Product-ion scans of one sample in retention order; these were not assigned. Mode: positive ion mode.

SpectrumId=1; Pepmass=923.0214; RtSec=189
m/z;Intensität
923.0086;100.0
789.9880;69.6
677.9757;48.3
565.9650;21.8
545.9561;12.2
453.9504;30.4
433.9405;10.9
341.9373;12.2
321.9291;23.0
247.9324;30.7

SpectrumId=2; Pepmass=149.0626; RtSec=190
m/z;Intensität
149.0600;100.0
135.1043;3.9
120.9939;2.7
105.0331;31.0
91.0545;2.1

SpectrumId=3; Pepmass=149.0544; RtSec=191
m/z;Intensität
135.1078;5.2
134.0940;6.1
106.0393;12.2
105.0333;100.0
99.0207;7.9
95.0473;5.8

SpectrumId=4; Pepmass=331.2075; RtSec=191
m/z;Intensität
331.2090;100.0
329.1950;20.5
269.1063;3.3
224.0285;3.8
170.0411;3.6
149.0594;90.2
149.0250;4.3
105.0326;3.4
99.1153;3.7
95.0536;3.1

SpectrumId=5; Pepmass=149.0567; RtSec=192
m/z;Intensität
149.0603;100.0
135.1045;5.4
132.0013;2.6
105.0329;28.0
104.8775;2.9

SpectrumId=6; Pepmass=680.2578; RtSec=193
m/z;Intensität
617.0532;2.4
572.3538;2.8
447.4650;3.3
366.1384;13.1
365.1379;100.0
338.1066;10.3
337.1011;49.8
302.7221;5.1
264.8787;2.2
255.0090;2.6

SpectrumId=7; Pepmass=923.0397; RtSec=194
m/z;Intensität
790.9910;37.4
789.9883;100.0
677.9738;82.7
565.9653;39.7
454.9379;23.7
453.9454;23.5
431.9399;18.7
321.9308;24.1
247.9349;45.7
245.9383;19.3

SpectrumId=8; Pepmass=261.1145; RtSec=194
m/z;Intensität
259.1570;62.5
256.8942;53.1
238.9229;62.5
219.0143;50.0
215.0177;56.2
197.0882;78.1
181.0491;100.0
178.9438;100.0
131.9648;62.5

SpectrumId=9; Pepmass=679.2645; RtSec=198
m/z;Intensität
521.0300;3.4
366.1381;46.1
365.1357;100.0
365.0597;4.2
340.8087;3.2
338.1066;11.4
337.1858;4.4
337.1055;55.6
322.9738;3.2
189.0483;3.3

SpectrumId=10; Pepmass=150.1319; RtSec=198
m/z;Intensität
135.1034;54.5
132.0032;7.2
105.0337;100.0

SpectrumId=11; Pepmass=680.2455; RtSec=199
m/z;Intensität
624.5582;3.5
477.9843;3.9
367.1428;9.4
366.1373;21.9
365.2459;3.9
365.1360;100.0
365.0872;8.7
361.9562;3.4
338.1121;9.3
337.1043;70.2

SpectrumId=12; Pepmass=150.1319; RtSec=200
m/z;Intensität
150.1283;100.0
135.1030;8.3
132.0012;3.1
122.0969;2.3
105.0335;18.3
93.0567;2.9

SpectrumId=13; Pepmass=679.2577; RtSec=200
m/z;Intensität
469.1915;6.3
367.1434;7.0
366.1426;59.2
365.1355;100.0
365.0864;11.3
338.1029;11.1
337.1031;82.7
337.0688;16.1
336.9207;7.6
243.0983;5.5

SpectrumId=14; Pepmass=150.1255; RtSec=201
m/z;Intensität
150.1283;100.0
135.1041;13.1
134.0996;9.0
134.0619;2.7
106.0393;5.6
105.0337;26.1
104.9914;2.3

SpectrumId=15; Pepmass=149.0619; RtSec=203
m/z;Intensität
149.0591;100.0
135.1009;4.4
131.0033;1.1
122.0255;2.5
105.0352;16.7

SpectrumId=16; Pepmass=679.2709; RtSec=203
m/z;Intensität
496.5278;3.9
414.7570;4.1
411.0410;3.2
366.1411;28.1
365.1363;100.0
338.1073;7.5
337.1059;41.6
296.1898;3.9
283.0291;3.5
277.9306;3.3

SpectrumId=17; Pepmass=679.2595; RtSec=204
m/z;Intensität
366.1426;21.5
365.1366;100.0
365.0740;6.2
363.2125;3.0
339.0829;3.0
338.1112;12.1
337.2112;3.2
337.1071;45.2
229.9325;3.1
157.0858;3.2

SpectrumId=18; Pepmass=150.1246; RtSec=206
m/z;Intensität
150.1279;100.0
136.1092;3.4
135.1059;26.3
133.1030;2.7
113.9627;3.1
109.0220;4.3
107.0415;4.3
106.0379;4.1
105.0308;16.0
100.0204;5.2

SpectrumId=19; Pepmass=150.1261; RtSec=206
m/z;Intensität
150.1272;100.0
139.0529;3.2
135.1029;14.6
134.0956;4.2
131.9202;1.9
128.0180;2.3
122.0560;2.7
105.0328;13.3

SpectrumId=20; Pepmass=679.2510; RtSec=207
m/z;Intensität
573.9543;3.6
566.0411;3.5
413.8632;3.5
391.8878;4.4
366.1381;17.7
365.1376;100.0
338.1050;10.5
337.1034;56.5
246.9345;3.8
201.1632;4.2

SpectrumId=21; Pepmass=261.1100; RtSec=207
m/z;Intensität
261.1083;100.0
220.9425;7.6
202.0492;11.0
200.0652;4.9
197.0155;5.5
135.9697;7.0

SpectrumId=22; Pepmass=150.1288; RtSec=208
m/z;Intensität
150.1279;100.0
144.9449;2.8
136.0476;3.5
135.1012;11.4
131.0559;3.7
117.0565;1.5
106.0345;2.4
105.0339;28.1
82.9395;1.9

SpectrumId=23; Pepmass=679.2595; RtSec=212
m/z;Intensität
607.7068;3.0
580.3843;3.6
466.7814;3.2
367.1450;10.1
366.1387;30.1
365.1360;100.0
338.1075;16.6
337.1035;61.8
336.1283;5.0
290.9517;3.1

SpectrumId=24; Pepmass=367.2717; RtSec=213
m/z;Intensität
367.2711;3.6
365.1358;100.0
339.2293;2.5
313.2023;3.6
305.9850;2.4
207.0014;3.2
199.1616;2.9
175.1280;3.9
117.0906;10.8
105.0448;2.8

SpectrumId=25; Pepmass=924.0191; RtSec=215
m/z;Intensität
924.0071;2.1
922.0095;100.0
789.9878;11.0
677.9738;6.6
565.9556;3.2
341.9377;2.1
247.9318;4.0

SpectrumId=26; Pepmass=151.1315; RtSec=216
m/z;Intensität
151.1320;100.0
144.9364;16.8
137.0530;20.4
136.1082;19.7
135.1028;68.6
134.1016;16.8
128.0147;16.0
118.0773;25.5
110.0082;24.1
105.0323;17.5

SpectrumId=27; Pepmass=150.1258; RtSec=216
m/z;Intensität
150.1279;100.0
141.0902;3.2
140.9522;3.5
135.1036;3.7
134.1007;6.3
121.0888;3.4
116.9695;5.0
105.0336;34.2
95.0450;4.8

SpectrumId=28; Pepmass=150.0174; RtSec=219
m/z;Intensität
147.0959;17.5
146.9972;40.9
138.0933;13.0
135.1059;64.9
134.0974;11.7
118.1563;22.7
106.0351;16.9
105.0341;100.0
99.0046;17.5

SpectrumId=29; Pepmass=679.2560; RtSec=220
m/z;Intensität
664.8971;3.5
367.1291;3.6
366.1397;24.9
365.2012;3.1
365.1358;100.0
338.1104;8.0
337.1044;55.9
337.0115;3.1
272.8301;3.8
197.0174;3.1

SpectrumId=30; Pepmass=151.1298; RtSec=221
m/z;Intensität
151.1335;100.0
135.1039;88.3
132.0009;14.1
126.9740;31.3
106.0289;18.7

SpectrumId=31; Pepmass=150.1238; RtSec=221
m/z;Intensität
150.1277;100.0
136.1081;2.9
135.1074;8.3
134.0973;5.3
132.0029;3.4
120.0777;2.4
114.9222;3.1
105.0322;15.6
90.9057;2.7

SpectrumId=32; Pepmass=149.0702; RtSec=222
m/z;Intensität
135.1048;42.5
132.1011;14.3
122.0195;7.1
113.9611;6.3
112.9903;13.1
105.0333;100.0
95.0482;17.9
88.0154;9.9

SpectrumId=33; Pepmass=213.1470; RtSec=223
m/z;Intensität
213.1475;100.0
195.1354;12.9
189.0409;7.3
179.0921;9.8
178.0451;7.5
169.0202;11.7
157.1012;6.7
130.0865;13.4
109.1002;7.3
102.9729;7.0

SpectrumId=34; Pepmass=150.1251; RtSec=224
m/z;Intensität
150.1277;100.0
135.1059;9.7
107.0838;1.5
105.0328;21.5

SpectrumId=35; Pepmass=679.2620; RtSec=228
m/z;Intensität
565.9625;3.8
541.1237;3.6
512.0895;4.4
370.2267;3.2
367.1387;13.0
366.1367;22.4
365.1340;100.0
338.1092;13.8
337.1036;62.8
125.0032;3.1

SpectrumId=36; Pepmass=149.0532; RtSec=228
m/z;Intensität
135.1032;18.4
134.0952;6.6
132.9252;6.2
106.8678;5.9
105.0341;100.0

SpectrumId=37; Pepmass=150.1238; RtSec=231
m/z;Intensität
150.1265;100.0
143.0283;2.1
136.1094;3.5
135.1047;11.5
134.0982;2.0
132.0023;1.6
105.0325;23.3
94.9703;2.6

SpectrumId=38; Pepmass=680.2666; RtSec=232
m/z;Intensität
674.4498;3.4
621.1594;3.2
569.1595;3.5
367.1444;5.0
366.1354;18.8
365.1345;100.0
338.1077;12.1
337.1034;58.4
306.9165;3.1
237.0395;3.5

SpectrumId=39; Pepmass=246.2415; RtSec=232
m/z;Intensität
246.2444;100.0
228.2353;15.1
227.8786;5.0
225.0507;4.7
209.0216;4.7
206.1556;6.0
189.1198;5.6
134.0126;6.2
124.0813;7.8
106.0881;4.5

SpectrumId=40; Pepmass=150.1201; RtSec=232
m/z;Intensität
136.0992;15.9
136.0374;19.9
135.1042;100.0
134.0947;52.3
106.0355;35.8
105.0322;82.2
82.0111;33.1
77.0390;16.6

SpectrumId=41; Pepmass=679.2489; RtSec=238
m/z;Intensität
594.9493;3.6
535.5798;4.1
445.8781;3.5
366.1374;18.6
365.1355;100.0
339.1025;5.6
338.1064;16.6
337.1055;55.0
273.1395;3.5
243.1053;4.9

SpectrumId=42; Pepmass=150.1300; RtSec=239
m/z;Intensität
150.1284;100.0
148.0488;1.0
135.1029;10.9
134.0929;1.3
123.0414;1.3
122.0194;2.0
118.0381;1.4
106.0374;4.7
105.0331;9.2

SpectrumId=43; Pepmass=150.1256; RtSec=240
m/z;Intensität
150.1278;100.0
135.1043;10.0
134.0974;1.6
130.9641;2.2
107.9603;1.9
106.0887;2.0
106.0377;2.0
105.0335;14.0

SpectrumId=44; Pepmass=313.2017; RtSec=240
m/z;Intensität
311.2131;2.9
271.1589;2.6
262.0034;2.5
241.0733;2.6
194.9046;2.8
190.9629;2.9
181.0895;2.7
149.0591;100.0
142.9276;3.5
105.0344;10.7

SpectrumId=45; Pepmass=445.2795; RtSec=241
m/z;Intensität
445.2787;100.0
407.0823;7.4
375.0575;7.2
374.0439;7.4
320.9718;6.9
268.9725;6.9
262.9885;8.5
236.0042;8.5
233.0803;10.6
149.0655;9.3

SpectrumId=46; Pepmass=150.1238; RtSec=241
m/z;Intensität
150.1275;100.0
135.1030;12.0
118.9203;1.5
105.0330;16.3

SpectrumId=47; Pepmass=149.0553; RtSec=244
m/z;Intensität
142.1724;16.9
135.1038;75.4
129.9315;16.9
121.0651;19.5
109.9160;22.0
105.0323;100.0

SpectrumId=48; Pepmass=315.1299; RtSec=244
m/z;Intensität
150.0615;13.0
149.0588;100.0
106.0382;2.3
105.0331;10.6

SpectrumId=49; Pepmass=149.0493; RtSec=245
m/z;Intensität
141.0250;10.3
135.1056;78.8
106.0347;32.7
105.0335;100.0
77.0415;14.5

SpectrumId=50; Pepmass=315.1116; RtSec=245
m/z;Intensität
267.0773;2.5
150.0631;11.3
149.0595;100.0
149.0194;2.0
105.0331;11.9

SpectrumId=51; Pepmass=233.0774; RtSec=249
m/z;Intensität
233.0798;100.0
224.9851;2.4
222.1130;5.7
215.9049;3.0
215.1763;3.9
209.7555;3.2
136.9309;4.3
123.9711;3.0
105.0329;11.0

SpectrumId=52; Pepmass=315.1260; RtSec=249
m/z;Intensität
150.0632;12.9
149.0594;100.0
105.0335;13.8

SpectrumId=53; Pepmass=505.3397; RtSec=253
m/z;Intensität
495.0692;93.9
481.0670;93.9
469.2691;63.7
443.1585;72.7
289.8931;75.8
251.0708;100.0
233.0758;97.0
217.1417;72.7
168.0837;66.6
149.0629;72.7

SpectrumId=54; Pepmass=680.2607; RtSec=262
m/z;Intensität
485.9282;4.4
367.1150;5.2
366.1399;28.1
365.1350;100.0
339.1089;7.4
338.1064;8.9
337.1026;62.5
259.1281;3.8
243.0998;4.2
230.9298;9.2

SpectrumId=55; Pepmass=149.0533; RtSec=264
m/z;Intensität
146.9972;9.4
135.1052;67.8
134.0922;17.2
119.0718;12.8
108.9382;10.6
105.0325;100.0
95.0535;13.9

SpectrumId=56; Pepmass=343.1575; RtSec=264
m/z;Intensität
312.9725;4.9
266.9663;6.1
220.9148;5.2
174.9012;4.2
164.0786;9.6
163.0749;100.0
163.0520;12.3
145.0503;7.1
120.0374;5.7
105.0329;22.8

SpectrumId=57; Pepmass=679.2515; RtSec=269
m/z;Intensität
561.9672;4.4
367.1371;7.1
366.1449;24.5
365.9229;4.3
365.1347;100.0
363.7040;4.8
359.0601;4.1
338.1070;20.8
337.1039;60.0
108.1119;4.3

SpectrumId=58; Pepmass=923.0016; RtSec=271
m/z;Intensität
789.9961;100.0
677.9694;40.6
565.9723;29.7
453.9435;18.0
451.9623;12.8
341.9373;25.4
321.9305;23.3
319.9341;20.5
247.9333;22.9
245.9358;12.8

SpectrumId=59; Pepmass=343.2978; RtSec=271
m/z;Intensität
240.2422;22.4
215.0213;6.6
207.0284;6.6
165.0892;8.6
164.0782;19.6
163.0756;100.0
127.1113;8.1
105.0325;21.4
95.0514;8.6
91.0524;6.9

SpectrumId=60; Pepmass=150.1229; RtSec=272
m/z;Intensität
147.8483;8.7
135.1660;18.4
135.1046;100.0
134.0977;55.7
105.0328;96.8
83.9418;11.4

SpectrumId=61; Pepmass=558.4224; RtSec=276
m/z;Intensität
558.4158;100.0
541.4050;29.4
514.8579;25.9
367.2703;20.3
359.8138;28.0
307.1009;21.0
292.2262;30.8
172.9550;22.4
131.0658;27.3
117.0916;30.1

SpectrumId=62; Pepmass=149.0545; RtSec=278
m/z;Intensität
136.1063;9.8
135.1059;31.8
106.0374;5.2
105.0338;100.0

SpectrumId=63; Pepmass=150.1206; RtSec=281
m/z;Intensität
140.0480;9.2
135.1050;100.0
134.9620;9.2
134.0951;11.3
126.9247;7.5
115.9436;14.6
115.0553;7.9
106.0372;11.7
105.0336;28.9

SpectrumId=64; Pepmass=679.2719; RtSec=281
m/z;Intensität
663.4491;4.5
413.7829;4.7
367.1506;5.4
366.1367;27.7
365.1372;100.0
365.0959;13.0
338.0918;13.3
337.1052;43.0
335.9861;4.1
296.8862;3.7

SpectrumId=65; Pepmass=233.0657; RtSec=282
m/z;Intensität
217.0823;34.0
215.0246;75.0
209.0296;84.0
197.0107;39.3
192.9038;28.6
175.0348;57.1
170.0013;57.1
162.0234;100.0
109.9832;64.3
105.0346;75.0

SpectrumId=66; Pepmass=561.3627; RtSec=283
m/z;Intensität
561.3668;100.0
541.9986;11.5
519.0405;14.0
508.7639;9.9
474.8886;12.4
378.8580;12.1
349.0088;9.6
338.1114;14.0
337.1031;13.4
224.0509;10.5

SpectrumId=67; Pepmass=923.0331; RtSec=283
m/z;Intensität
789.9861;90.6
677.9746;100.0
675.9805;12.9
565.9606;24.3
543.9591;18.6
433.9456;22.5
339.9425;17.1
321.9274;39.4
259.9367;12.6
247.9319;36.1

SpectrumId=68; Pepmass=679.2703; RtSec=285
m/z;Intensität
458.7979;3.0
458.7570;3.4
402.7909;3.2
391.1717;3.5
366.1393;18.9
365.1338;100.0
338.1052;6.0
337.1052;43.7
206.0248;2.9
143.9933;3.0

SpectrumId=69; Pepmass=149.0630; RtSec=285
m/z;Intensität
149.0594;100.0
135.1046;15.3
135.0322;2.1
105.0313;11.7

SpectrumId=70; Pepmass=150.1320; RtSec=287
m/z;Intensität
147.0643;21.9
138.0622;27.4
135.1026;100.0
134.0970;15.7
105.0311;71.2
77.0369;16.4

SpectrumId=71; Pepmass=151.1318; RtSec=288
m/z;Intensität
151.1307;100.0
140.0086;6.4
136.1064;11.6
135.1051;48.5
132.0025;6.4
108.9102;7.7
105.0382;8.7

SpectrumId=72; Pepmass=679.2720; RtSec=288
m/z;Intensität
640.3572;3.3
366.1411;18.2
365.1367;100.0
365.0554;3.0
346.0912;2.6
338.1094;11.6
337.1036;43.7
336.9697;3.2
235.8711;2.8
154.0055;2.7

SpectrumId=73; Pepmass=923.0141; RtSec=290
m/z;Intensität
923.0120;100.0
789.9944;32.3
677.9749;58.3
566.9620;10.2
565.9587;21.5
545.9653;13.2
453.9504;17.5
321.9247;13.4
250.9100;12.1
247.9310;21.4

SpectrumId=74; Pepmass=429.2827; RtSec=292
m/z;Intensität
429.2811;100.0
427.1019;17.9
382.1068;6.6
354.2408;8.6
340.0424;7.3
339.0001;6.6
335.2081;7.3
280.9038;7.3
226.9471;9.9
214.9623;6.3

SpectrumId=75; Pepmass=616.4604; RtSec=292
m/z;Intensität
616.4657;59.7
609.0458;56.2
599.4366;75.4
551.9062;52.6
475.1329;52.6
450.9766;56.2
410.2285;59.7
351.0257;75.4
337.1021;100.0
100.0861;56.2

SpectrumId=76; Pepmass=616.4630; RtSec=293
m/z;Intensität
616.4554;100.0
438.1062;22.1
394.9624;21.4
349.2531;27.5
337.1068;33.6
299.1794;19.8
233.1754;58.0
118.0945;20.6
117.0909;29.8
103.0791;26.7

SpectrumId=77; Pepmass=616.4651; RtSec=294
m/z;Intensität
616.4664;100.0
577.0538;27.7
350.2512;24.4
296.8491;31.1
295.1516;26.9
291.2089;37.0
175.1296;63.9
117.0961;37.0
112.8885;26.9
99.0415;23.5

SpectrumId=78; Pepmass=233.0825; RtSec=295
m/z;Intensität
214.9963;59.3
209.0646;100.0
197.0161;88.9
193.0470;37.0
179.0737;37.0
177.0850;46.3
168.9444;33.3

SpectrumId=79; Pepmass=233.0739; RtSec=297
m/z;Intensität
215.0171;63.1
211.0247;54.3
206.9869;31.6
205.9847;38.6
200.0265;33.3
180.9949;56.1
179.0008;36.8
163.0715;100.0
75.0589;38.6

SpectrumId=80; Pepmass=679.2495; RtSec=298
m/z;Intensität
487.0602;3.4
366.1376;28.0
365.1339;100.0
365.0948;4.4
339.0993;3.3
338.1063;5.1
337.2242;3.1
337.1023;48.7
230.1590;3.7
113.0404;3.9

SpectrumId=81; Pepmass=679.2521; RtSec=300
m/z;Intensität
604.0994;3.3
592.8353;4.1
367.1295;5.1
366.1391;11.6
365.7687;4.1
365.1343;100.0
338.1118;6.5
337.1055;45.1
337.0545;3.3
304.6934;4.1

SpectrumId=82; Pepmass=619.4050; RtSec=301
m/z;Intensität
619.4076;100.0
599.3814;9.7
572.1245;9.4
563.2186;10.5
503.0079;9.4
365.1376;14.1
337.0899;10.8
337.0628;9.0
277.1739;8.7
231.1621;8.7

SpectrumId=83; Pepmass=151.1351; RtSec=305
m/z;Intensität
136.1049;16.2
135.1040;100.0
134.0949;7.8
130.9604;11.1
106.0511;8.1
105.0340;17.7

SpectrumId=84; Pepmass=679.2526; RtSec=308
m/z;Intensität
661.0474;2.9
558.0500;5.2
367.1224;4.4
366.1433;18.2
365.1357;100.0
365.0548;3.9
338.1088;13.9
337.1050;51.8
293.9951;2.7
227.9604;3.7

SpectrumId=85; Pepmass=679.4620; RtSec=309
m/z;Intensität
679.4597;89.0
598.9982;5.0
544.9985;5.9
367.1380;10.3
366.1400;30.0
365.1345;100.0
338.1084;15.2
337.1027;78.2
162.9405;4.2
148.1254;5.4

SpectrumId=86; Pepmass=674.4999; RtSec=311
m/z;Intensität
674.5063;36.8
378.9478;14.7
378.8871;15.7
367.2591;13.7
365.1333;100.0
359.4345;14.2
337.1014;38.2
337.0701;15.2
181.0934;19.1
115.0761;14.7

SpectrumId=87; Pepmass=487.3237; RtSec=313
m/z;Intensität
487.3273;100.0
482.0679;11.4
424.8333;10.7
424.1955;7.6
399.0116;9.0
389.8554;7.2
352.0428;10.0
337.0158;10.3
246.9130;7.2
105.0331;20.3

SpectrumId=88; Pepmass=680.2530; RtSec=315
m/z;Intensität
630.0367;2.8
614.9318;2.9
366.1404;16.5
365.1359;100.0
365.0668;4.0
338.1071;13.3
337.1049;50.9
248.2642;2.8
230.9280;3.0
198.9925;2.9

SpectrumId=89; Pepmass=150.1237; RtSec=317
m/z;Intensität
136.1052;5.2
135.1039;100.0
134.0941;12.2
120.0808;6.1
105.0356;31.5

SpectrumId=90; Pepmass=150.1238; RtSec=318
m/z;Intensität
150.1276;100.0
148.0997;1.5
135.1045;12.6
135.0818;1.0
134.0977;1.6
121.0278;0.6
120.0856;1.1
105.0328;3.5
97.9911;0.8
77.0400;0.9

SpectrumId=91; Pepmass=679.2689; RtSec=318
m/z;Intensität
677.4500;8.1
520.1014;3.7
367.1499;8.8
366.1447;16.4
365.1340;100.0
338.1033;3.9
338.0773;5.2
337.1050;48.6
303.2162;4.5
293.1775;3.5

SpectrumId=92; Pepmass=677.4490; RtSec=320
m/z;Intensität
677.4572;18.3
609.9724;3.5
458.7172;3.3
366.1388;28.6
365.1349;100.0
365.0441;3.5
362.2242;3.9
337.1033;83.6
332.2289;3.5
318.6763;4.4

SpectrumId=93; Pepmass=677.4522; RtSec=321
m/z;Intensität
456.0073;5.3
440.2594;5.3
367.0235;3.9
366.1416;13.7
366.0795;4.0
365.1360;100.0
338.1116;12.2
337.1027;17.6
337.0510;5.7
337.0005;4.3

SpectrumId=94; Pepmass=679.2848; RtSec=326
m/z;Intensität
605.2841;5.1
394.7555;4.9
367.1385;11.3
366.1392;40.0
365.1325;100.0
364.9155;7.7
337.1071;50.7
266.8916;5.3
254.8615;5.1
160.9868;4.6

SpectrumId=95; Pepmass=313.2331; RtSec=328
m/z;Intensität
313.2348;19.3
311.2528;6.0
274.8385;4.0
269.0201;2.9
151.0694;3.1
150.0587;4.2
149.0586;100.0
145.0164;2.9
106.0411;2.8
105.0351;17.1

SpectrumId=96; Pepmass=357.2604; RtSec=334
m/z;Intensität
357.2616;100.0
355.2972;19.0
355.2510;8.5
333.1560;8.2
267.0666;7.6
213.1403;7.0
193.0872;8.9
128.9525;6.6
105.0358;8.5
90.9776;16.1

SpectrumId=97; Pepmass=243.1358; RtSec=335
m/z;Intensität
243.1337;100.0
229.9784;9.9
227.2092;9.9
219.0307;6.7
218.9812;11.8
157.0164;6.1
142.0909;5.7
104.0062;6.7

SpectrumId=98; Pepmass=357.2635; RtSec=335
m/z;Intensität
357.2602;100.0
355.2831;4.7
355.2451;5.4
355.1898;6.9
314.8936;5.2
301.1429;4.7
299.8712;8.1
287.0977;5.2
161.0140;6.4
105.0320;10.6

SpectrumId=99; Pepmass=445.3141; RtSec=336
m/z;Intensität
445.3130;100.0
443.3362;13.5
402.9822;7.9
309.2576;9.8
297.1150;9.8
289.6817;14.0
252.9948;9.0
215.0334;9.3
179.0679;8.5
133.0865;10.1

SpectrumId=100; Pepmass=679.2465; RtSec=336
m/z;Intensität
573.0986;4.6
443.7750;7.7
366.1452;32.8
366.1040;6.1
365.1372;100.0
338.1127;11.6
337.1052;70.3
310.1773;4.6
260.8906;4.8
239.1684;4.9

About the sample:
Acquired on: maXis
Run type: blank
Title: Danone fermentation study
Tags: fecal, fermentation, fermented foods
